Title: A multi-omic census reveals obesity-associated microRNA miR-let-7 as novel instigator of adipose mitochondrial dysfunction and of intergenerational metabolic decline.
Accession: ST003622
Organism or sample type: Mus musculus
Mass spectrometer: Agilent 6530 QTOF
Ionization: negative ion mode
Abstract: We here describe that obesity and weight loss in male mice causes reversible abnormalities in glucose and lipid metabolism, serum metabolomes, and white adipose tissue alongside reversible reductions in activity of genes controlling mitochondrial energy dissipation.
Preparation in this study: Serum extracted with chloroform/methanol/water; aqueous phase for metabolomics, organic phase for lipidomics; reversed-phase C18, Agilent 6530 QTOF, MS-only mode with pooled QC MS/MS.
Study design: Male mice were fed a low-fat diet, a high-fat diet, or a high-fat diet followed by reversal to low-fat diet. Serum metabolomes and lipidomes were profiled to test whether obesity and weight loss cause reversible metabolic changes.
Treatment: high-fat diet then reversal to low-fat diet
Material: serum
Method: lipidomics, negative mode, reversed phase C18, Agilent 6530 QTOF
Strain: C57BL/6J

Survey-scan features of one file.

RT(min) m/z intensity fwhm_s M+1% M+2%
1.06 1145.678 7.6e3 8 75 26
1.07 602.346 2.5e5 9 33 -
1.07 500.280 7.9e4 8 29 -
1.07 626.345 7.6e4 9 35 10
1.07 582.284 7.8e3 7 - -
1.07 343.228 7.3e3 5 26 -
1.08 524.278 7.2e4 7 30 7
1.08 319.224 1.9e4 3 23 10
1.08 401.228 9.6e3 3 - -
1.08 606.284 6.8e3 8 - -
1.08 528.308 4.3e3 11 - -
1.09 543.335 3.3e4 6 32 7
1.09 684.349 1.1e4 10 37 -
1.09 542.337 8.3e3 6 - -
1.09 1073.675 4.3e3 5 - -
1.09 250.145 3.9e3 5 - -
1.09 197.154 1.6e4 5 - -
1.09 279.158 6.6e3 5 - -
1.10 566.343 3.8e3 6 39 -
1.11 269.212 7.3e3 7 23 -
1.11 446.203 4.7e3 38 - -
1.13 112.985 7.4e4 91 - -
1.13 1287.015 5.1e3 5 32 -
1.14 445.199 1.8e4 89 - -
1.14 68.996 7.4e3 92 - -
1.14 485.284 6.6e3 5 32 14
1.14 265.147 4.4e3 20 - -
1.14 499.308 5.1e4 6 - -
1.14 232.977 4.0e3 3 - -
1.15 498.311 1.2e4 6 - -
1.15 1073.678 5.9e3 9 53 -
1.15 606.363 4.3e3 11 - -
1.16 305.172 4.8e3 6 - -
1.17 223.170 1.7e4 5 15 -
1.17 718.356 4.7e3 9 - -
1.18 530.306 5.1e3 9 - -
1.18 1099.692 4.3e3 9 - -
1.19 636.348 3.5e4 7 30 9
1.19 480.308 1.2e4 6 32 8
1.19 1545.009 7.4e3 4 85 45
